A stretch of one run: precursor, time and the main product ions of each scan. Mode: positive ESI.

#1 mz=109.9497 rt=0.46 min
55.9326/9
66.0232/9
67.0211/13
68.0130/8
68.9816/93
69.9896/56
70.9790/19
71.9528/100
72.9385/20
79.9949/6
82.0113/13
97.9533/8
98.9644/16
99.9438/17
100.9609/7

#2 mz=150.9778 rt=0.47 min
66.0149/31
68.0130/4
68.9782/47
69.9810/5
70.9773/5
82.0113/6
110.0075/100
111.0076/13
112.0058/11

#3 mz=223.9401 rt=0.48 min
108.9606/7
138.9736/19
139.9692/4
140.9707/5
142.9502/5
154.9717/11
182.9639/100
183.9671/30
184.9620/31
186.0376/3
186.9653/4
200.9745/8

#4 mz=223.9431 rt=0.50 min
84.9574/4
108.9585/6
109.9624/4
126.9745/6
138.9736/17
139.9740/9
140.9707/6
142.9477/7
154.9666/13
155.9666/6
156.9622/5
182.9611/100
183.9671/21
184.9648/25
185.9651/6
186.9345/5
200.9745/19
201.9764/5
213.1414/4

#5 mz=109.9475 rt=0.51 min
53.0139/3
55.0152/3
55.9740/3
56.9595/4
66.0182/9
68.0417/3
68.9816/53
69.9827/21
70.9773/16
71.9476/100
72.9385/8
81.0395/3
81.9909/7
83.0168/6
88.0266/4
88.9891/3
93.0411/7
94.0384/4
101.0349/7

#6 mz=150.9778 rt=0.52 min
66.0165/25
68.0164/3
68.9782/40
69.9810/4
70.9773/4
82.0113/5
110.0053/100
111.0076/12
112.0058/11

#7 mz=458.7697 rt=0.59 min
122.9265/12
206.8822/100
208.8853/15
290.8495/28
292.8454/10
292.9680/5
293.9564/3
351.6958/4
414.0010/4
414.9757/3

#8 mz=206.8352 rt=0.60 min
84.9574/100
103.0418/4
110.0998/5
116.0652/4
121.0216/4
124.0724/5
125.9850/51
126.9699/5
128.9464/8
138.9640/15
140.9585/14
150.0522/7
152.0766/7
153.9342/5
156.1072/5
161.9303/5
165.0671/7
166.9573/59
167.9130/8
168.9513/38
170.0835/5
178.0544/6
184.9703/8
186.9597/6
188.0356/7
190.0611/7
190.9308/5
191.0694/8

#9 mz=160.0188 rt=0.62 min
105.0704/5
115.0513/47
117.0571/23
132.0785/100
133.0633/9
134.0587/24
142.0635/23
143.0701/8

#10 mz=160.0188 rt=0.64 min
97.9675/5
105.0704/5
106.0648/5
115.0535/43
116.0542/5
117.0571/24
132.0785/100
133.0633/10
134.0587/41
142.0587/18
143.0701/9

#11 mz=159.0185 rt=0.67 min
70.0615/95
86.0567/3
113.0672/100
114.0527/18
115.0842/4

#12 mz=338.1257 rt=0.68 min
144.0629/8
145.0469/3
159.0738/61
162.0761/46
176.1022/39
180.0832/100
181.0896/4

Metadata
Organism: Dillenia philippinensis
Mass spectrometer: Xevo G2-S QTof
Preparation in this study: Fresh plant parts boiled in water (1:20 g/mL, 100 °C, 30 min), lyophilized, resuspended in 50:50 acetonitrile:water at 3 mg/mL; UPLC CSH Fluorophenyl column, positive ESI, Xevo G2-XS QTof, DDA.
Sample: extract: hot water (100 °C, 30 min); latitude and longitude as deposited: 32.88 N, 117.23 W; material: fruit peel water extract
Project: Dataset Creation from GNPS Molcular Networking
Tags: Natural Dyes, Colorants
